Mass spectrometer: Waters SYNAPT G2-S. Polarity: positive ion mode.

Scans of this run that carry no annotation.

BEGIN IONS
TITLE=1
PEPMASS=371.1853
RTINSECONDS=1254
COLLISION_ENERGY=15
179.034 100
197.045 38
195.029 35
118.997 27
255.066 21
75.025 19
121.013 16
119.083 10
237.074 9
219.065 7
159.065 7
293.084 6
213.037 6
104.980 6
217.048 6
135.063 6
153.007 5
239.089 5
END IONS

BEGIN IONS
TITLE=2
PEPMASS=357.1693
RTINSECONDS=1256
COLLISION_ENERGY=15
330.103 100
53.954 84
194.006 84
268.299 75
268.305 75
78.893 71
315.131 64
179.031 53
195.030 52
314.131 51
88.046 49
89.969 49
344.668 48
263.229 46
112.848 43
152.901 43
345.039 43
179.036 42
END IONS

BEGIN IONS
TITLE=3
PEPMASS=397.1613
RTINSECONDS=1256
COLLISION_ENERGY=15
397.155 100
312.952 92
179.036 57
193.053 51
255.064 40
311.301 40
133.017 34
137.009 33
145.102 32
229.777 32
363.866 31
219.063 28
118.999 27
336.916 25
152.999 24
296.927 24
197.046 22
196.029 21
END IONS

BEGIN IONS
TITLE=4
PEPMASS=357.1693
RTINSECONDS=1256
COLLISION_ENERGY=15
179.033 100
84.079 35
168.925 35
194.961 22
268.297 21
315.930 21
135.064 16
91.056 15
238.952 14
193.975 13
END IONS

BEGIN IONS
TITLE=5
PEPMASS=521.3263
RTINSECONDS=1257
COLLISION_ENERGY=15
105.068 100
105.072 77
119.051 60
316.774 52
399.380 40
225.131 35
276.716 34
409.693 33
401.227 30
334.713 29
510.883 29
339.030 26
516.574 26
404.147 25
458.653 25
341.335 24
303.337 24
79.054 24
END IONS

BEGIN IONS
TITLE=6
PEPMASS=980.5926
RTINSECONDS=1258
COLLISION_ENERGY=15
980.593 100
105.070 17
225.127 17
147.081 7
963.556 6
963.574 5
121.064 5
375.224 5
373.218 5
729.105 4
561.011 3
119.052 3
374.225 3
149.096 3
834.123 3
374.216 2
399.222 2
87.045 2
END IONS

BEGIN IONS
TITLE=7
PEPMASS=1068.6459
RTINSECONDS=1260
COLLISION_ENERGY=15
1068.644 100
1025.625 21
105.071 17
1024.614 16
980.591 16
225.128 15
267.138 8
89.060 7
133.085 6
936.576 5
981.583 5
981.604 5
1052.614 4
373.214 4
121.064 4
819.621 3
727.867 3
784.444 3
END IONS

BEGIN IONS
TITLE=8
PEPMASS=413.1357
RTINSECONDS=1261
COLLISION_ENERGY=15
138.155 100
242.026 84
255.063 75
197.134 70
267.198 70
194.156 68
323.009 68
301.360 66
128.030 64
302.211 61
240.983 57
345.877 55
394.030 55
152.199 52
152.980 50
161.132 50
290.846 50
330.997 50
END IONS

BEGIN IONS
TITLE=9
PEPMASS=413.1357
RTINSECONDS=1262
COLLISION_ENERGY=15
347.423 100
357.394 100
336.876 97
239.851 88
255.210 76
394.834 74
349.078 62
380.172 62
393.358 62
128.992 59
183.108 59
351.968 56
370.854 56
370.966 56
185.150 53
293.070 53
383.820 53
226.217 53
END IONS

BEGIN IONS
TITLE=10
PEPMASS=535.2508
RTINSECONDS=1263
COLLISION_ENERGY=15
253.016 100
179.000 91
255.033 67
256.034 34
255.037 29
297.080 28
116.989 15
194.994 14
180.005 14
284.310 12
195.999 11
254.014 11
524.641 9
414.149 8
179.996 8
499.815 8
332.239 8
493.973 8
END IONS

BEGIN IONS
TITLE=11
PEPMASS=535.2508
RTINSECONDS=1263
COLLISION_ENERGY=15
255.033 100
179.001 73
253.018 54
256.030 38
297.078 31
254.021 18
192.979 14
179.999 14
181.000 11
194.999 10
194.994 8
299.074 8
475.025 6
347.294 6
288.978 6
136.851 5
378.295 5
81.112 5
END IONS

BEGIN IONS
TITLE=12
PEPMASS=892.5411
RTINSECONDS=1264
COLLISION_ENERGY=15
892.541 100
225.127 39
884.591 18
133.084 14
876.524 13
373.219 11
653.286 11
875.520 10
708.230 9
359.210 8
556.185 8
223.116 7
327.168 6
341.836 6
860.656 6
571.776 6
462.467 6
380.098 5
END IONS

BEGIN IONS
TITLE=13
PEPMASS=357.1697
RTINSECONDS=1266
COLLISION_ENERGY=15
347.126 100
270.017 74
315.915 59
294.326 58
313.152 57
128.050 56
198.944 55
268.299 55
52.008 53
231.908 52
309.372 49
60.064 46
309.899 42
206.764 39
271.743 39
235.023 36
149.000 33
171.860 33
END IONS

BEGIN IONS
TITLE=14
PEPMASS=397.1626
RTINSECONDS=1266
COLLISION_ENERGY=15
179.033 100
397.168 92
219.068 63
118.999 55
62.907 47
334.113 47
114.934 46
255.063 46
325.286 45
201.035 43
386.913 43
197.012 42
161.073 36
167.021 34
166.093 32
295.219 30
98.986 26
339.161 26
END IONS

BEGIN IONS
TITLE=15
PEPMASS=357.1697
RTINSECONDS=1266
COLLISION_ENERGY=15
196.029 100
314.998 76
179.035 72
298.902 67
340.225 65
269.302 59
262.138 57
322.922 50
97.076 49
294.686 48
297.371 48
333.291 48
119.000 35
144.018 35
182.922 35
325.350 35
105.131 33
238.080 33
END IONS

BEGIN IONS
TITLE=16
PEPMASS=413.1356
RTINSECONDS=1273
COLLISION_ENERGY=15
88.094 100
342.769 84
129.984 76
339.929 67
322.846 60
333.400 60
137.824 57
85.114 55
209.244 55
334.117 55
214.920 53
306.845 53
330.702 52
221.079 49
253.016 49
340.179 45
191.874 44
354.379 44
END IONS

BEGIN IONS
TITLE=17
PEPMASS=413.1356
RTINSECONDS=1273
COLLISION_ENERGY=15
373.435 100
314.923 67
251.968 58
90.002 57
144.064 57
377.146 49
395.685 43
400.110 40
294.989 39
341.230 36
295.995 30
162.205 27
360.014 27
150.149 24
160.899 22
356.982 22
143.085 21
END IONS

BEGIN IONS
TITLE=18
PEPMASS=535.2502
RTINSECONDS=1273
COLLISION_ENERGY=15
255.032 100
253.015 85
179.000 64
297.080 20
256.029 17
181.001 15
193.811 13
257.029 13
180.001 10
129.993 8
298.083 8
254.014 7
181.999 7
505.544 7
180.994 6
470.116 6
194.996 6
257.035 6
END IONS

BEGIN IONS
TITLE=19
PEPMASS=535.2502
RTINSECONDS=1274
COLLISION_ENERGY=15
179.000 100
255.031 97
253.017 71
256.034 44
180.002 37
254.018 24
178.996 22
297.079 16
257.028 14
258.033 11
256.028 10
255.010 9
298.080 8
416.147 7
525.083 7
415.792 7
180.982 7
193.977 6
END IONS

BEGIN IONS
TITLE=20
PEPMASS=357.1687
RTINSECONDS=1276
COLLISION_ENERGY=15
127.895 100
192.984 81
189.871 76
205.831 67
231.248 60
338.373 57
314.840 56
299.916 51
102.910 49
268.306 49
320.293 46
228.164 44
251.804 44
82.005 43
338.265 43
346.027 41
91.056 41
155.936 40
END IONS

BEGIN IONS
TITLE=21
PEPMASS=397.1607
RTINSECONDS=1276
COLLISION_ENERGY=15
201.222 100
244.979 68
230.840 66
211.025 51
314.994 49
111.117 36
119.084 36
137.006 36
180.032 36
291.819 36
397.160 32
211.009 28
284.044 28
289.791 28
END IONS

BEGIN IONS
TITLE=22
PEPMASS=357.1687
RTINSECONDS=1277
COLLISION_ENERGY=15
193.015 100
253.143 62
222.087 56
268.302 56
88.972 51
308.213 51
238.952 51
271.757 47
253.958 38
122.014 36
204.228 36
192.977 33
342.254 31
END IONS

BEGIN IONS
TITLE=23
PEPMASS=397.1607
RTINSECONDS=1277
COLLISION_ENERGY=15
121.065 100
179.033 90
397.159 74
192.171 61
316.999 60
156.091 58
171.104 49
236.948 47
320.864 42
271.242 37
219.064 35
195.030 33
340.172 33
370.285 33
157.099 32
135.995 28
364.867 28
135.009 26
END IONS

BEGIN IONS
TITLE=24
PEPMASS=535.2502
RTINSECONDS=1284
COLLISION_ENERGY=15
253.017 100
255.032 87
179.002 87
297.081 20
194.995 16
180.997 16
256.032 14
254.020 14
180.002 13
256.037 11
271.029 9
437.273 9
360.313 8
170.876 8
240.000 8
255.011 7
398.311 7
441.755 7
END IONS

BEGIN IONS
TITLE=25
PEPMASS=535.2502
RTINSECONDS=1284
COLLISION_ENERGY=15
255.033 100
179.001 79
253.016 37
297.080 20
181.000 17
257.033 12
256.031 12
194.994 11
254.015 10
180.001 8
504.588 8
192.981 7
224.952 5
147.064 5
195.995 5
297.092 5
297.180 4
164.083 4
END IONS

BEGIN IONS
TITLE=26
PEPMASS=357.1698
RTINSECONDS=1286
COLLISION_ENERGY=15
331.840 100
268.300 90
235.288 79
120.030 69
117.892 65
341.190 62
315.004 60
314.342 52
342.046 50
172.830 48
281.019 48
91.054 46
124.989 46
240.813 46
322.151 46
188.967 46
204.875 46
326.195 44
END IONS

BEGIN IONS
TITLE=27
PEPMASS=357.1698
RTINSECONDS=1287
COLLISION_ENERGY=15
210.919 100
205.250 92
268.296 91
79.881 79
323.201 64
268.302 63
91.052 61
302.945 56
70.892 53
91.967 51
165.094 49
195.956 49
105.117 41
286.312 38
319.949 38
330.841 38
66.971 38
314.017 36
END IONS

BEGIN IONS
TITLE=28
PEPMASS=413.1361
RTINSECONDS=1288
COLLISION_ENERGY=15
356.439 100
211.057 76
373.982 72
292.311 71
407.466 71
151.839 66
366.816 64
394.033 64
378.965 57
182.938 55
248.250 55
276.262 52
268.101 47
324.838 47
374.330 43
259.868 41
165.837 40
257.253 40
END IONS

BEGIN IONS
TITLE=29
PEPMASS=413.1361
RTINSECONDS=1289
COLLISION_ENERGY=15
372.990 100
333.131 74
284.861 72
103.118 59
167.993 59
194.065 46
313.014 44
346.183 41
214.073 38
247.020 38
327.653 36
END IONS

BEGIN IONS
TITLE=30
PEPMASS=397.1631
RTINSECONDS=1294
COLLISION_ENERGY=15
179.033 100
311.288 93
180.033 87
397.163 87
236.801 83
240.143 67
263.266 62
236.130 58
256.185 58
134.993 56
265.193 48
343.904 45
238.999 43
319.313 43
371.054 43
281.100 42
187.021 40
179.162 38
END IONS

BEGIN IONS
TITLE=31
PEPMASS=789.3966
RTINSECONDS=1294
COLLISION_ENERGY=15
161.095 100
127.159 98
653.619 77
629.234 63
159.120 61
377.001 56
642.305 56
774.306 56
223.092 54
485.547 54
515.972 54
520.886 54
714.285 49
420.952 47
744.774 47
414.822 46
450.053 44
441.217 40
END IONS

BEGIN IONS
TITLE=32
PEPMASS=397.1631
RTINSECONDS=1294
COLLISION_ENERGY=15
397.162 100
311.288 68
135.065 62
331.991 47
197.041 44
155.017 38
165.095 38
85.026 36
354.953 29
195.033 24
179.032 23
314.999 23
END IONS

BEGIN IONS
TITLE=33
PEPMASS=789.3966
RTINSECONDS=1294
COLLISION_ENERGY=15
414.008 100
376.003 96
674.586 84
562.954 71
686.610 63
356.216 61
375.008 61
659.832 59
527.499 53
415.035 49
689.266 49
519.240 45
540.749 45
418.505 41
653.215 41
135.064 41
607.465 39
618.127 37
END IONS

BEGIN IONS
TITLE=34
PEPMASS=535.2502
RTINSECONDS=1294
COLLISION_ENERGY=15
179.002 100
255.033 91
253.018 77
256.031 40
194.993 26
297.078 23
180.000 18
180.005 16
257.026 16
273.042 13
254.017 13
254.023 10
258.030 8
178.966 8
239.999 8
121.109 8
297.066 7
342.339 7
END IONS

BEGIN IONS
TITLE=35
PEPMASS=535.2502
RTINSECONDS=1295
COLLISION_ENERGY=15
255.033 100
179.002 88
253.018 49
253.012 25
254.020 20
256.036 17
180.004 16
180.996 15
179.998 14
192.980 10
290.830 9
194.999 9
338.800 9
181.001 8
257.028 8
331.064 8
273.041 7
332.068 7
END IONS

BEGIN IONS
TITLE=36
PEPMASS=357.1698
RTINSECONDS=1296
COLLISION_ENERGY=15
91.054 100
269.055 74
199.101 65
119.001 59
308.936 47
326.929 47
123.897 45
124.027 45
184.163 43
266.785 43
275.151 43
226.283 42
165.862 41
236.958 41
345.135 41
182.975 39
268.302 39
154.186 39
END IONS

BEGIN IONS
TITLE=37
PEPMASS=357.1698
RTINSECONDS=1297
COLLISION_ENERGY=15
315.979 100
180.819 96
239.949 58
108.940 58
64.029 56
65.976 56
163.884 51
289.811 51
268.295 51
177.087 49
274.952 47
354.984 47
181.102 44
294.044 44
354.920 40
267.038 38
342.336 38
236.067 33
END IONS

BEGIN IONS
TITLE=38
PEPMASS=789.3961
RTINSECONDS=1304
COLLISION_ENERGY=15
335.332 100
710.544 95
701.119 94
410.490 90
417.374 90
739.202 90
440.652 89
333.658 85
541.705 82
561.966 82
514.966 81
696.829 81
558.936 79
747.734 76
210.120 73
437.273 69
343.819 66
637.231 66
END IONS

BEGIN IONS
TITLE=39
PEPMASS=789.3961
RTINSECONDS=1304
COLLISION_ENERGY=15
373.915 100
727.349 87
492.836 71
182.864 68
482.950 57
347.671 55
459.935 53
458.891 41
223.091 37
511.356 36
414.324 35
736.189 35
482.980 33
153.126 32
247.819 32
468.525 32
483.836 31
277.347 29
END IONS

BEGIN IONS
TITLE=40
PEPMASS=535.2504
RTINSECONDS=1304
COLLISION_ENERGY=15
255.032 100
179.001 63
253.015 59
297.081 21
256.036 20
253.021 17
180.000 16
298.082 13
180.005 12
254.013 9
273.046 9
176.985 8
319.803 7
195.999 7
256.029 7
254.023 6
346.084 6
194.995 6
END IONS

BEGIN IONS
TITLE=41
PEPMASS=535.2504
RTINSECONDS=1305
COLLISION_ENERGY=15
255.032 100
179.000 63
253.017 54
297.082 33
254.015 21
180.000 15
180.995 11
386.315 9
194.995 8
316.102 8
257.025 7
396.799 7
257.032 7
256.038 7
271.032 6
192.981 6
299.086 6
298.079 5
END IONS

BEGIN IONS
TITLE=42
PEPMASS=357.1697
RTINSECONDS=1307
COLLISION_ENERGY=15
268.299 100
339.092 80
207.031 46
287.147 45
199.093 44
293.895 43
243.918 41
269.299 40
283.919 34
257.256 33
114.941 32
195.027 32
153.990 30
192.006 28
250.006 27
187.114 24
314.236 23
149.067 22
END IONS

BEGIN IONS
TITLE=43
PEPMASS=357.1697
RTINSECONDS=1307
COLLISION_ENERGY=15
268.301 100
188.949 56
351.361 52
251.998 36
312.016 35
219.069 30
227.807 30
179.993 25
317.171 23
333.042 21
180.935 18
END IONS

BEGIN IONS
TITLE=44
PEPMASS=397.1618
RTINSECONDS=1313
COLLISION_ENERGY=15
216.220 100
179.035 87
291.133 72
372.454 72
218.965 69
267.794 56
205.117 54
379.671 53
195.030 51
215.150 51
278.062 43
371.313 43
380.887 43
59.931 40
95.863 39
129.861 38
373.659 37
150.940 35
END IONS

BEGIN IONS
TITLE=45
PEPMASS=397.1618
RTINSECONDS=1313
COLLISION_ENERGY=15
397.165 100
179.036 41
306.290 38
378.099 38
357.698 35
380.309 28
129.059 26
133.124 26
195.027 26
117.985 25
295.837 25
237.074 22
255.063 20
306.003 20
179.083 20
379.258 19
329.170 17
222.018 14
END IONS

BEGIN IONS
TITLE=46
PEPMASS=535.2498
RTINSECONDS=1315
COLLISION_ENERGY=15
179.002 100
253.016 72
255.032 61
297.077 44
256.034 24
180.995 15
441.033 14
194.999 13
178.964 13
433.202 13
485.898 12
425.240 12
155.920 10
180.004 10
255.014 9
257.032 9
194.994 8
77.107 8
END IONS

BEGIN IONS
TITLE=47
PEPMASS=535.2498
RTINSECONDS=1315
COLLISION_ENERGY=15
255.032 100
179.001 78
253.016 33
180.000 29
194.999 24
256.032 20
297.079 18
257.028 11
254.024 11
257.035 10
133.013 9
256.042 8
254.011 8
196.001 7
180.998 7
271.024 6
111.118 6
273.045 5
END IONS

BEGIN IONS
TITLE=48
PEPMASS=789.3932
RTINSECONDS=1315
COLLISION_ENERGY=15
672.949 100
688.804 97
611.542 80
300.001 77
599.142 77
761.479 77
780.807 76
110.135 69
528.514 68
581.054 63
586.030 61
623.031 61
156.011 56
254.239 56
305.224 56
354.767 56
462.938 55
691.626 55
END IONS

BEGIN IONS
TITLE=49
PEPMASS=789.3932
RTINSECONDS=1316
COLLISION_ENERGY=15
640.369 100
356.110 86
451.212 73
247.187 67
357.002 59
705.040 59
479.008 56
530.466 56
551.947 56
558.529 55
507.833 52
707.189 50
774.279 48
589.744 47
768.881 45
663.080 44
773.290 44
423.818 41
END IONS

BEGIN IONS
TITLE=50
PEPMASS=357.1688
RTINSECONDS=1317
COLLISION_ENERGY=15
345.198 100
82.990 85
268.299 71
161.997 59
71.899 55
244.031 46
162.097 42
327.682 42
104.949 41
269.125 39
350.816 39
242.744 38
101.127 38
312.906 36
342.030 33
57.978 32
196.099 32
304.134 32
END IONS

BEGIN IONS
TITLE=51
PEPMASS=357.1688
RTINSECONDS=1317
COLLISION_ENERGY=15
129.100 100
274.923 65
280.825 62
161.027 55
274.120 49
344.236 40
306.111 34
354.383 34
352.904 30
192.982 27
268.302 27
320.023 27
166.116 26
91.053 25
93.911 25
262.032 23
301.081 22
119.086 19
END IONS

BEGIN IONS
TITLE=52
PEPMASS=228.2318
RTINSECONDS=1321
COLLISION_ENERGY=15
192.981 100
228.234 87
194.962 47
116.106 31
154.004 27
164.951 21
165.072 21
166.926 19
196.976 18
174.867 15
212.978 14
74.096 13
195.957 12
193.982 11
197.006 11
102.090 11
154.065 10
160.928 10
END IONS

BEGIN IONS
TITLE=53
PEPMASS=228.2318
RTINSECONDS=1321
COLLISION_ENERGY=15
193.979 100
228.234 75
78.984 70
194.957 64
164.918 60
196.816 46
165.039 40
164.989 38
179.960 36
139.053 35
170.050 30
195.062 30
END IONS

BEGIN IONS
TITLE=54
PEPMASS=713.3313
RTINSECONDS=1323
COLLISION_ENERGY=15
239.003 100
313.017 98
355.069 54
240.999 46
315.035 46
354.052 36
240.002 32
357.083 27
353.047 25
475.160 25
239.009 24
315.012 21
594.241 20
674.612 20
240.014 18
353.054 18
314.022 17
356.064 16
END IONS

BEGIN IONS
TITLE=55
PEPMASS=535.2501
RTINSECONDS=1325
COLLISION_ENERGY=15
255.034 100
179.001 88
253.016 65
256.035 27
254.015 24
467.199 18
297.083 17
194.994 15
297.076 13
85.033 12
167.199 11
257.025 11
177.990 10
179.998 9
195.996 8
416.156 8
370.089 7
180.997 7
END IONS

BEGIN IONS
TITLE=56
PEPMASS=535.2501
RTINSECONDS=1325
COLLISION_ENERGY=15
255.032 100
179.001 67
253.016 55
180.001 17
256.033 16
254.015 15
297.084 14
194.996 10
271.026 9
180.996 8
258.029 7
257.032 6
295.063 5
256.024 5
284.277 5
178.839 4
322.272 4
124.966 4
END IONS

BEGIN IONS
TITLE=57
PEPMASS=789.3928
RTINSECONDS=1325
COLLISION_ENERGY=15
681.105 100
398.821 80
530.361 72
742.074 68
772.238 67
532.761 64
364.676 62
442.276 62
305.234 59
607.597 59
322.271 57
296.754 56
393.219 56
250.285 53
453.454 53
782.521 53
225.198 51
737.666 51
END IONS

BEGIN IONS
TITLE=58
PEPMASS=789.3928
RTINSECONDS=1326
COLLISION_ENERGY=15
496.588 100
392.821 98
150.847 90
493.082 90
71.050 88
762.683 88
669.064 83
687.311 81
743.025 79
214.137 77
607.479 71
317.262 65
394.248 65
486.958 60
538.104 60
723.394 60
659.501 58
632.896 56
END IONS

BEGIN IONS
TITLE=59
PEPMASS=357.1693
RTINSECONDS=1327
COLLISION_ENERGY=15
92.059 100
115.885 84
276.148 66
223.794 58
268.297 56
72.007 54
115.906 52
306.315 52
222.164 50
190.795 47
346.250 47
322.964 45
179.030 45
84.034 44
154.148 44
326.199 44
211.097 41
213.834 41
END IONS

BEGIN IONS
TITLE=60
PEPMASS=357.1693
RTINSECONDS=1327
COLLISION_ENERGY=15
311.672 100
268.300 62
316.977 60
330.130 51
150.034 33
312.945 33
269.306 31
184.886 29
173.043 28
192.981 26
293.677 25
236.954 24
271.986 24
196.954 22
54.044 19
END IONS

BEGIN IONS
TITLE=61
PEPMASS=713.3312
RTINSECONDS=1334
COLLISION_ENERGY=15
239.004 100
313.018 91
355.067 43
240.002 22
356.066 22
357.086 22
593.238 20
316.034 20
358.085 18
315.036 17
315.015 16
372.072 14
327.034 13
353.046 13
476.161 13
357.077 13
112.006 11
117.046 11
END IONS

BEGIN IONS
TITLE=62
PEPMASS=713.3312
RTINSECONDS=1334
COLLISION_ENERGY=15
239.004 100
355.067 71
313.017 58
356.066 56
315.038 48
240.999 41
357.081 37
240.004 34
355.073 22
369.943 19
659.029 19
251.006 16
670.682 15
475.153 14
389.048 14
476.163 11
299.001 10
679.680 9
END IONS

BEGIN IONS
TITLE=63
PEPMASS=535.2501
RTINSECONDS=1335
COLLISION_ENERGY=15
179.001 100
255.035 71
253.018 64
255.029 42
297.077 11
297.084 11
98.008 11
298.078 10
254.021 10
194.997 8
526.441 7
79.971 7
257.031 7
298.086 7
356.278 7
519.153 7
256.026 6
295.066 6
END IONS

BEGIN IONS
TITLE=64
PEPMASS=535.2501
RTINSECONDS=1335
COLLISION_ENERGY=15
179.001 100
253.017 76
255.031 48
180.001 28
254.014 19
192.980 13
297.079 13
180.997 12
256.035 12
298.082 10
271.025 10
302.808 8
194.993 7
257.032 6
256.027 6
179.065 5
238.111 4
273.045 4
END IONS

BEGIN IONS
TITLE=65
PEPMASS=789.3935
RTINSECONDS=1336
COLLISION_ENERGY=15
613.348 100
764.694 83
755.849 78
612.823 69
99.043 68
670.531 67
371.447 66
680.781 64
270.128 62
609.651 59
416.886 53
476.897 53
785.918 53
503.744 48
650.412 48
570.861 47
349.263 45
643.232 45
END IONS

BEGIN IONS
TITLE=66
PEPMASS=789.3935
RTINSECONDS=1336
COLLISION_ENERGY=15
622.067 100
239.163 94
520.044 86
417.033 74
428.316 74
577.597 66
634.885 64
375.003 60
682.101 60
764.079 60
359.372 58
580.901 58
738.536 54
374.658 52
656.703 52
658.613 52
753.635 52
75.022 46
END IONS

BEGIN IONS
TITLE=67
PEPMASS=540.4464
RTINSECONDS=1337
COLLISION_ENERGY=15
172.149 100
525.869 97
174.035 90
345.661 87
194.960 77
246.014 71
448.461 68
132.834 59
350.049 56
381.734 55
432.178 53
523.411 52
371.746 50
395.691 50
487.016 50
266.998 47
498.289 47
527.307 47
END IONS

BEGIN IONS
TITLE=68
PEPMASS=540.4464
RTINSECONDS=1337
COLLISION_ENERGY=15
194.957 100
388.318 90
254.997 70
89.062 66
105.072 60
267.172 46
287.289 43
279.069 38
523.415 38
266.991 35
329.015 35
177.111 35
315.045 30
73.048 29
313.188 29
526.392 29
106.996 29
178.969 26
END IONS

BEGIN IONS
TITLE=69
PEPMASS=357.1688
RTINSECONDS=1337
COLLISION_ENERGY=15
353.097 100
73.885 80
232.930 80
85.012 69
229.066 67
115.059 53
167.816 51
285.300 51
69.074 48
90.992 47
194.906 47
85.040 46
119.037 45
141.823 45
142.003 45
268.299 45
284.322 45
210.996 41
END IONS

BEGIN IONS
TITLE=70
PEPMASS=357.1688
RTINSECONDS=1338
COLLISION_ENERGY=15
133.820 100
200.011 95
294.163 89
91.054 83
245.888 79
201.038 73
333.195 70
219.065 70
248.942 62
60.958 57
196.957 57
50.052 51
114.947 43
247.857 41
END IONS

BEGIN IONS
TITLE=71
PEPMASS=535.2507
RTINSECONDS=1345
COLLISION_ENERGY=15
179.001 100
255.032 95
253.015 66
256.033 38
255.037 32
194.998 22
297.080 21
180.006 20
254.013 15
180.000 12
210.992 12
415.981 10
252.969 9
328.977 8
199.229 8
298.084 7
162.968 6
260.909 6
END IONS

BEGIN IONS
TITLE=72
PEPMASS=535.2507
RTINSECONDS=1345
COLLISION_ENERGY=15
255.032 100
253.016 94
179.001 83
297.077 42
256.032 38
254.017 34
179.999 18
192.983 14
299.076 11
518.498 10
181.001 9
194.995 9
271.028 9
257.037 8
198.920 8
417.140 7
274.046 7
239.002 6
END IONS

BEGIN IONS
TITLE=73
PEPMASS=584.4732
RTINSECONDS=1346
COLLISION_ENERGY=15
161.078 100
580.502 70
114.103 67
343.700 66
294.322 61
285.868 59
78.913 56
397.386 56
177.110 55
405.397 55
414.020 55
143.971 54
489.020 54
564.341 54
391.116 51
527.198 51
373.962 49
242.207 46
END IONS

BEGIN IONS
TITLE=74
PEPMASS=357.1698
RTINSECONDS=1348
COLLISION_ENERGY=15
268.300 100
212.806 73
277.255 72
234.113 59
69.005 56
316.992 44
161.020 40
80.081 38
351.335 38
334.717 34
354.955 34
301.869 32
312.241 30
355.165 30
293.056 26
260.973 25
50.895 24
97.904 24
END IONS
